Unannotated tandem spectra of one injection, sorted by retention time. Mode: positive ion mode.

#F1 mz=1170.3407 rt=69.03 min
strong (>30%): 560.5448 854.5585 1080.4177 1093.9285 1106.1432 1110.2166 1111.0500 1126.2571 1152.2043 1152.9276
medium (5-30%): 389.1400 561.5532 982.2988 1038.1268

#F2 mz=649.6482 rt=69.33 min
strong (>30%): 155.0921 169.1988 183.0721 197.1759 211.1496 225.1470 239.2231 253.1716 297.2536 337.3045 375.4202 393.4591
medium (5-30%): 267.3114 281.2936

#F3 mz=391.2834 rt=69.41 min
strong (>30%): 113.0260 148.9329 279.1047
medium (5-30%): 71.0449 166.9840 260.9937 373.4079

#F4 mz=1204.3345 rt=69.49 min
strong (>30%): 280.9726 340.9747 355.0586 356.0651 429.0964 430.0753 431.0956 503.1326 504.1074 505.2015
medium (5-30%): 282.0374 342.0144 357.1053 1187.3055

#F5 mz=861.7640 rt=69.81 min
strong (>30%): 184.0733
medium (5-30%): 95.0850 95.0936 171.1543 185.0775 316.6995 651.8519 653.8127 694.3240 789.1150 794.0386 819.4260
weak (<5%): 194.8036 382.2253

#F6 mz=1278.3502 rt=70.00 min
strong (>30%): 281.0118 341.0234 355.0612 356.1061 357.0767 429.1023 430.1376 431.1808 503.1641
medium (5-30%): 504.1644 505.2263 577.2565 1261.4337 1278.3497

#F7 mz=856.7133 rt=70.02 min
strong (>30%): 184.0393
medium (5-30%): 573.6353 574.6343 599.6325 600.6971 837.9175 838.8683
weak (<5%): 592.5506 601.7687 627.8054

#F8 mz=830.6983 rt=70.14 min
strong (>30%): 184.0126
medium (5-30%): 689.8013
weak (<5%): 812.9230

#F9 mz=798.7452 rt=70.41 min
strong (>30%): 523.5559 524.5764 525.5488 552.6003 553.5789
medium (5-30%): 496.5448 497.5414 551.5968
weak (<5%): 495.4918 581.6304

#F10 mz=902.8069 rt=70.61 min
strong (>30%): 601.6457 602.6474 603.6174 604.6133 605.6177 885.8976
medium (5-30%): 577.5947 578.5957 579.6302 867.8885 884.9317
weak (<5%): 628.6542 629.6489 630.6376

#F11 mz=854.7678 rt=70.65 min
strong (>30%): 509.5792 510.5976 572.6814 597.6085 598.5988 599.6177 600.6924 838.8681
medium (5-30%): 571.6002 573.5667 574.6354 601.6633 610.6739 626.7209

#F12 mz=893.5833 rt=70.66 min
strong (>30%): 501.6000 519.6346
medium (5-30%): 340.0462 611.6636 636.6317 637.5720 833.8608 835.0753 874.7943 875.9332 876.7905
weak (<5%): 565.4565 639.7038 808.7237

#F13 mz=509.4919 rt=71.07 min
strong (>30%): 225.1726 281.2603 451.1271 491.2626
medium (5-30%): 127.1075 141.1061 155.1559 169.2097 211.2490 263.2537 269.2974 449.3286 452.1826 492.3438

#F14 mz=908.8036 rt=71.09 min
strong (>30%): 603.5342 604.5380 625.5162 626.5201
medium (5-30%): 95.0852 184.0734 265.2531
weak (<5%): 97.1009 109.1009 135.1167 623.4880 651.5255

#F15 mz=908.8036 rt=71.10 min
strong (>30%): 625.6569 626.6603 891.9350
medium (5-30%): 561.6410 603.6724 611.6658 649.6902 650.7098 651.7457
weak (<5%): 604.6794 623.6142 624.6655 891.2274

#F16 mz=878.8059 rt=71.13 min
strong (>30%): 577.6559 578.6270 579.6168 604.6470 605.6407
medium (5-30%): 603.6658 861.8909
weak (<5%): 550.6905 861.0004

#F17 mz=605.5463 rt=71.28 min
strong (>30%): 265.2708 266.2612
medium (5-30%): 135.0771 149.1053 247.2702 248.2936 267.2563 321.3307 322.3189 339.3577 340.3582 530.6288 531.6166 548.6484

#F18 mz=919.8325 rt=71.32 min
strong (>30%): 577.5064 590.6447 603.6660 636.7545 859.7955 901.9908
medium (5-30%): 579.7061 591.7281 635.6609 637.6734 649.6291 650.6079 901.0319 902.9608

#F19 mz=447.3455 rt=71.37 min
strong (>30%): 141.0711 289.1500 307.2108
medium (5-30%): 85.0625 99.0475 148.9919
weak (<5%): 429.3834 431.2458

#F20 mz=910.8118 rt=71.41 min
strong (>30%): 563.6225 564.6376 565.6367 653.6441 893.8303
medium (5-30%): 610.6783 611.6267 625.6746 626.6371 627.6253 651.6489 652.6580
weak (<5%): 312.3288 650.6037

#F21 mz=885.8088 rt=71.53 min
strong (>30%): 538.6440 868.9430
medium (5-30%): 537.6539 601.6488 611.6969 612.6687 626.6544 629.6908 868.1129
weak (<5%): 564.6567 579.7338 603.7549 625.6518 628.6725

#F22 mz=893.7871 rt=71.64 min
strong (>30%): 563.6038 611.5884
medium (5-30%): 313.2292 579.6268 591.6005 592.5854 593.6084 594.6080 605.5965 606.5648 651.6116 653.6067 875.8796 876.8650

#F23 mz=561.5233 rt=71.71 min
strong (>30%): 289.2956 307.3258 543.6055
medium (5-30%): 121.0466 123.0894 135.0404 136.9948 149.0805 151.1438 163.0489 177.1799 191.2059 205.1742 295.3528

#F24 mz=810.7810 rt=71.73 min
strong (>30%): 184.0733
medium (5-30%): 523.4679 537.4881 551.5023 799.8610
weak (<5%): 131.1480 191.2407 430.1471 508.7944 579.5432 625.0675 684.3000 733.0294 763.3904

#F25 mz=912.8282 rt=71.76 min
strong (>30%): 564.6429 895.9021
medium (5-30%): 315.2900 563.6095 565.6130 579.5992 580.6431 612.6174 613.6541 627.6428 628.6385 629.6355 655.6379 894.9946

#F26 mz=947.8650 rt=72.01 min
strong (>30%): 603.7250 605.6270 887.9316 929.9188
medium (5-30%): 577.5828 604.7040 618.7530 627.6924 631.6284 663.7964 664.7927 677.7234 929.0111 931.0117

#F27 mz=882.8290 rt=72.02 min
strong (>30%): 579.6314 580.6219 581.6461 582.6448 583.7058 599.6203 601.6248 607.6891 608.6752 609.6547 627.6460
medium (5-30%): 577.6835 578.6221 865.8819

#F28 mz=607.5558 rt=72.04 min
strong (>30%): 265.2897 266.2908 590.8181
medium (5-30%): 247.2874 248.2939 267.2698 268.2548 294.3475 321.3607 322.3523 532.6850
weak (<5%): 137.1703 151.1305 249.3062

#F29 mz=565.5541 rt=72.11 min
strong (>30%): 253.2469 281.2808 309.3131 547.5026
medium (5-30%): 113.0459 122.9678 141.0260 155.1388 169.1790 239.2477 263.2846 291.2920 297.3469 548.4458

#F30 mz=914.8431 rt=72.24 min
strong (>30%): 897.8397
medium (5-30%): 565.6777 566.6494 567.6428 612.6254 613.6885 641.6910
weak (<5%): 629.6625 640.6556 655.6509

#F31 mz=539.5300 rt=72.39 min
strong (>30%): 300.3738 301.3695
medium (5-30%): 282.3417 283.3422
weak (<5%): 127.1621 141.1237 169.2088 521.5118 522.3387

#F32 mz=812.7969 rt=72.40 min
strong (>30%): 184.0732
medium (5-30%): 119.0647 179.1005 308.9963 321.9419 381.9743 459.1441 471.9001

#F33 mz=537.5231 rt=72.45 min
strong (>30%): 155.1222 225.1836 263.3224 281.2193 297.3147
medium (5-30%): 99.0388 113.0504 127.1649 137.0916 169.2186 183.1834 211.2406 239.2777 520.4064

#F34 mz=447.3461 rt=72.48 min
strong (>30%): 141.0450 289.1113
medium (5-30%): 85.0350 99.0479 148.9583 307.1802
weak (<5%): 429.4437

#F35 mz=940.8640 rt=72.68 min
strong (>30%): 591.6214 923.8693
medium (5-30%): 563.5907 593.6633 594.6553 595.6461 641.6566 655.6260
weak (<5%): 613.5922 639.6761 653.6196 667.6390 683.6623

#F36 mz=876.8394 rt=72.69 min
strong (>30%): 577.6464 603.6484
medium (5-30%): 575.6395 605.6970 859.8820
weak (<5%): 549.7208 563.6295 591.7121

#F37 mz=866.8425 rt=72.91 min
strong (>30%): 567.6823 592.6791 593.6866 849.8886
medium (5-30%): 539.5871 563.7095 564.7120 565.6590 566.7055 579.7487 591.6691 607.7043 807.6812 849.0834

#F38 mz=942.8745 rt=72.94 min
strong (>30%): 594.6797 925.9429
medium (5-30%): 593.6796 595.6627 640.6058 641.6270 643.7200 669.7484 925.2725
weak (<5%): 589.6196 668.6714

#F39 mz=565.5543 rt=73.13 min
strong (>30%): 253.2491 281.2148 291.3317 309.2897
medium (5-30%): 127.0898 141.1426 155.1763 169.2018 197.2082 297.3098 325.3077 337.4102 547.6107 548.5573

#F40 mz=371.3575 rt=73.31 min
strong (>30%): 136.0803 162.0817 204.1885 234.2279 244.2601 245.2370 258.2440 259.2291 260.2678 261.2891 275.3016 288.2937 289.3237 355.1529

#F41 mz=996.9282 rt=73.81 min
strong (>30%): 647.7241 979.9951
medium (5-30%): 626.6244 627.8810 649.7455 650.8510 651.7809 697.8609 723.7793 739.7267 740.6687 936.8756 939.0901 979.2690

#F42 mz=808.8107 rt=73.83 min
strong (>30%): 184.0732
medium (5-30%): 146.9811 339.3250 367.3541 423.4157 479.4732
weak (<5%): 209.1063 395.3983 507.5126 535.1617 535.4758 535.5507 579.3417 662.4572

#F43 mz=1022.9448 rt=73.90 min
strong (>30%): 675.7521 1005.9979
medium (5-30%): 611.5652 701.8091 721.7649 1005.1182
weak (<5%): 639.5803 653.6934 676.6860 723.8181

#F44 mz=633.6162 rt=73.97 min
strong (>30%): 321.3984 615.7828
medium (5-30%): 137.0906 183.1854 265.1379 295.3221 309.6841 340.3895 559.6519 573.3998 574.7262 598.8129 616.5178 617.5827

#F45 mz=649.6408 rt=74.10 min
strong (>30%): 373.4180 392.4765 393.4543 631.5732
medium (5-30%): 169.1286 183.2215 225.1677 239.2466 267.3035 281.3294 337.3208 391.4738 593.4297 632.7330

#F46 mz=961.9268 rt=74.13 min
strong (>30%): 577.6567 578.6180 660.6678 661.9359 662.7333 687.7682 688.7853 944.2976 944.9716
medium (5-30%): 605.7422 606.6268 634.7026 659.9068 674.7851

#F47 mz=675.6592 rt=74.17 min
strong (>30%): 307.2713 391.4358 657.6696
medium (5-30%): 149.0727 253.2218 289.3611 337.3913 373.4587 374.4409 392.3516 615.7202 658.6501
weak (<5%): 177.0832 616.5823

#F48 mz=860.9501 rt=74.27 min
strong (>30%): 184.0732 860.9539
medium (5-30%): 185.0781 206.7655 428.1405 504.3404 643.7310 669.9264 691.6874 842.8796

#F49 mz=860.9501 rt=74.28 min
strong (>30%): 843.3905 844.1002
medium (5-30%): 842.0158
weak (<5%): 169.1854 253.1492 801.7035

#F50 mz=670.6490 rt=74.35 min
strong (>30%): 612.9098 652.9490 653.6627
medium (5-30%): 243.2441 369.2842 424.3536 439.3594 555.4539 556.4164 572.9527 610.4242 628.6191 634.4905 651.8374

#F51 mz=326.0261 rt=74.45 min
strong (>30%): 266.0011 266.9778 308.2546
medium (5-30%): 183.1153 251.0132 268.1733 280.2825 284.1574 291.2385 298.1527 307.3377 309.1876
weak (<5%): 234.2893 238.0721

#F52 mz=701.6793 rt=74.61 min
strong (>30%): 391.4449 401.4744 419.5014 683.8526
medium (5-30%): 179.1992 207.1437 261.3119 275.2981 307.3540 323.3022 643.7114 665.6891 684.7323
weak (<5%): 335.3902

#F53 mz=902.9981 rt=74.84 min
strong (>30%): 603.6768 885.2166 886.1032
medium (5-30%): 590.7887 591.7887 646.9443 843.8354
weak (<5%): 647.8777

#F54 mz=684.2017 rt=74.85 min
strong (>30%): 149.0447 221.0845 225.0430 285.0095 341.0176 359.0284
medium (5-30%): 147.0656 207.0329 239.0947 266.9995 281.0513 299.0617 355.0699 400.9844

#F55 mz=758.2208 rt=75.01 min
strong (>30%): 184.0733 281.0511 299.0615
medium (5-30%): 149.0448 221.0843 225.0430 239.0946 341.0176 355.0695 359.0290 415.0367 429.0881 503.1063
weak (<5%): 147.0656

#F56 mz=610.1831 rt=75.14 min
strong (>30%): 221.0843 285.0097 355.0698
medium (5-30%): 149.0446 239.0954 266.9984 281.0510 296.3301 299.0617 352.3933 353.3980 400.9839 415.0359 591.6615

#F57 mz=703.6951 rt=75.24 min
strong (>30%): 183.9659 364.3001 365.4000 685.7682
medium (5-30%): 233.2890 267.2522 339.3669 340.3173 373.3812 391.4826 393.3772 643.7419 667.4233 686.6667

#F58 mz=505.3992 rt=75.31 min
strong (>30%): 487.5052 496.8788
medium (5-30%): 281.1469 328.1316 397.8502 443.5286 445.4765 447.3580 449.5035 469.5198 470.4529 488.4589 491.0720 497.6653

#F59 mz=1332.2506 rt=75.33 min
strong (>30%): 1314.2677 1315.3566
medium (5-30%): 308.2663 373.3213 489.5710 688.8785 782.7914 788.9252 802.8727 1062.7563 1270.3809 1271.5603 1272.4219 1274.4633

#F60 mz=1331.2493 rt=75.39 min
strong (>30%): 750.0364 1313.7051 1314.4274
medium (5-30%): 327.3607 521.6191 624.6630 666.9246 687.8255 789.9664 1014.4832 1047.0505 1194.3165 1204.0767 1257.3390

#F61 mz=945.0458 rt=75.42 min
strong (>30%): 927.4020 928.1046
medium (5-30%): 225.2322 239.0270 782.6989 885.8052 926.2454 928.8693 945.0457
weak (<5%): 183.0675 309.1952 671.7702 801.1228 915.5804

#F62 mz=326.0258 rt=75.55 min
strong (>30%): 224.9789 266.0053 266.9894
weak (<5%): 223.9781

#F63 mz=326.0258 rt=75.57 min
strong (>30%): 266.0044 266.9551 308.3045
medium (5-30%): 137.1458 251.1513 252.2752 280.2239 284.2074 298.3559 307.2511 309.2166
weak (<5%): 183.1900 268.1442 289.3277

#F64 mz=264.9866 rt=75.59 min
strong (>30%): 222.9768 223.9781 224.9788 264.9868
medium (5-30%): 221.9926 247.2421
weak (<5%): 95.0851 97.1009 109.1012 135.1168 149.1325

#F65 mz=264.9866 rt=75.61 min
strong (>30%): 247.2255
medium (5-30%): 95.0895 111.1323 137.1455 163.1868 207.1937
weak (<5%): 109.1198 123.1592 151.1554 177.2249 191.1963 205.2258 237.1842 248.1484

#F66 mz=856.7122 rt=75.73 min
strong (>30%): 183.9909
medium (5-30%): 796.7913 839.0423
weak (<5%): 592.6245 599.6441 600.4873 758.6964 769.6003 771.6652 799.0908 826.8444 839.9186

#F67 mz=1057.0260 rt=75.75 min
strong (>30%): 758.6643 996.7758 1039.0389 1040.1512 1048.0192
medium (5-30%): 649.6721 684.4095 757.8599 863.3621 898.0391 967.1193 999.4652 1011.4553 1027.6671

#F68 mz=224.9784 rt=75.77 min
strong (>30%): 207.0971
medium (5-30%): 123.1131 124.0952 137.1009 164.0854 165.0280 166.0558 168.1497 179.1179 182.1452 183.1368 189.1277 197.0695 208.1076

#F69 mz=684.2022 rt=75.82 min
strong (>30%): 221.0843 341.0175 355.0700 359.0285 429.0884
medium (5-30%): 149.0448 207.0327 225.0431 239.0952 281.0511 285.0095 299.0616 400.9845 475.0020

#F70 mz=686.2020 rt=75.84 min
strong (>30%): 149.0449 221.0839 225.0438 341.0181 342.0178 343.0156 355.0698 356.0690 357.0678 359.0275 360.0295 361.0264 431.0876
medium (5-30%): 281.0509

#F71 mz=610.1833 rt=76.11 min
strong (>30%): 355.0701
medium (5-30%): 149.0449 221.0845 239.0948 281.0513 285.0097 299.0616 400.9846 415.0373
weak (<5%): 266.9990

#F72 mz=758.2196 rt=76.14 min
strong (>30%): 184.0735 281.0513 299.0620
medium (5-30%): 147.0656 149.0449 221.0846 225.0436 239.0952 326.9655 341.0178 344.9765 355.0703 359.0284 415.0367

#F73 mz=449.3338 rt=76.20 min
strong (>30%): 141.1204 290.2928 291.2513 431.4487
medium (5-30%): 99.0791 307.2616 308.1983 309.3288 389.3583 391.3393 395.4480 413.3459 432.3309 433.3972

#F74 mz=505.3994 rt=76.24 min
strong (>30%): 487.5274
medium (5-30%): 277.1982 295.3032 389.3921 445.4295 469.4073 488.3765 489.3881 496.7956 497.4786
weak (<5%): 171.1032 371.3625 411.0925 493.1625

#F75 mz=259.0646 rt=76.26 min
strong (>30%): 217.1552 241.2315 242.2242
medium (5-30%): 129.1439 157.0926 159.0454 175.1854 199.2299 201.2151 202.1882 203.1968 215.1859 243.7882
weak (<5%): 185.0287

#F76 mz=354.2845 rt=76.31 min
strong (>30%): 103.0752 285.0096
medium (5-30%): 163.1321 266.9990
weak (<5%): 119.0704

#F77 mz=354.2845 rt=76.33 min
strong (>30%): 103.0106 175.1289 336.3330 337.3094
medium (5-30%): 266.9708 285.0667 294.2279 295.1343 312.2932 319.3025
weak (<5%): 269.0851 309.3519

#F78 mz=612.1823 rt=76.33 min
strong (>30%): 355.0703 356.0697 357.0676
medium (5-30%): 149.0452 221.0848 222.0847 223.0802 239.0949 281.0511 285.0096 287.0061 301.0584 402.9794 417.0353

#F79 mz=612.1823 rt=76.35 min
strong (>30%): 355.1100 356.0947 357.1345
medium (5-30%): 281.1183 283.0925 373.1489 554.5884 579.2145 593.5584 594.5261 595.5277
weak (<5%): 221.1443 372.2391 551.4012

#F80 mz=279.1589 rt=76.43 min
strong (>30%): 166.9894 204.9462 261.1866 279.1560
medium (5-30%): 148.9854 165.1368 172.1968 219.1544 221.2715 233.1351 237.1478 243.2366 251.2357 262.2202

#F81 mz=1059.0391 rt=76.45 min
strong (>30%): 574.5931 760.0800 819.5131 864.6915 999.0748 1041.2117 1042.4641
medium (5-30%): 388.1470 554.7267 675.7787 787.0364 1001.0879 1021.7048 1022.5947

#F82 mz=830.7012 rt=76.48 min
strong (>30%): 184.0121
medium (5-30%): 689.7759 772.7267 813.0088
weak (<5%): 770.7847 771.6017 813.9241

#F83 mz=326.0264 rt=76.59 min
strong (>30%): 266.0871 267.0084 308.3232
medium (5-30%): 268.2162 269.2532 283.2207 284.1783 290.2710 291.2415 309.2672
weak (<5%): 163.0907 219.1876 252.2634 265.2044

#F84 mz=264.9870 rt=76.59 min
strong (>30%): 222.9771 223.9783 224.9791 264.9871
medium (5-30%): 221.9927 247.2424
weak (<5%): 95.0854 247.9722

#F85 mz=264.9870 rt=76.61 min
strong (>30%): 247.2525
medium (5-30%): 125.1201 137.1240 149.1246 151.1219 163.1282 205.1474 223.1654 248.1773
weak (<5%): 109.0880 111.1028 121.0495 172.0202 177.1906

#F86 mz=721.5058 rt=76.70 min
strong (>30%): 184.0101 591.5873 661.5525 679.7159 685.9587 703.6615 704.6812
medium (5-30%): 185.1392 520.7352 563.5574 597.6282 603.5075 665.7820 705.5897

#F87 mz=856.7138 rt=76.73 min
strong (>30%): 184.0237
medium (5-30%): 797.7755 838.8288 839.7313
weak (<5%): 592.7396 599.7266 771.4473 796.6365 820.7490

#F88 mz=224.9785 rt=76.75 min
strong (>30%): 207.1356
medium (5-30%): 123.1096 124.1406 141.1617 151.1229 164.0758 165.0725 179.2120 182.2097 183.0947 183.9645 208.1217
weak (<5%): 147.1810 167.1057

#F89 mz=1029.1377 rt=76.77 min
strong (>30%): 1011.2114 1012.2516 1029.1354
medium (5-30%): 665.1174 814.3657 866.5948 875.1631 885.1206 944.1255 967.1882 968.7054 969.9639 989.4072 993.5601

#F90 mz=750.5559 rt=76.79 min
strong (>30%): 364.3467 387.3687 390.3041 732.6212
medium (5-30%): 359.2538 361.3733 365.3129 392.3652 493.5340 609.7360 690.6219 692.8099 707.6538 733.7377

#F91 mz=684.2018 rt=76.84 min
strong (>30%): 221.0843 341.0176 355.0701 359.0285 429.0880
medium (5-30%): 149.0450 207.0325 225.0430 239.0951 266.9989 281.0508 285.0093 299.0623 400.9844

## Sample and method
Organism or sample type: Homo sapiens
Mass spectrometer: LTQ Orbitrap Velos
Preparation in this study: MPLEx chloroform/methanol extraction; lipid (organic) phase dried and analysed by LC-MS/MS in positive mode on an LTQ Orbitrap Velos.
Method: lipidomics, positive mode
Time: 3 hours
Treatment: MERS-CoV expressing RFP infection
Material: Calu-3 2B4 cells
Title: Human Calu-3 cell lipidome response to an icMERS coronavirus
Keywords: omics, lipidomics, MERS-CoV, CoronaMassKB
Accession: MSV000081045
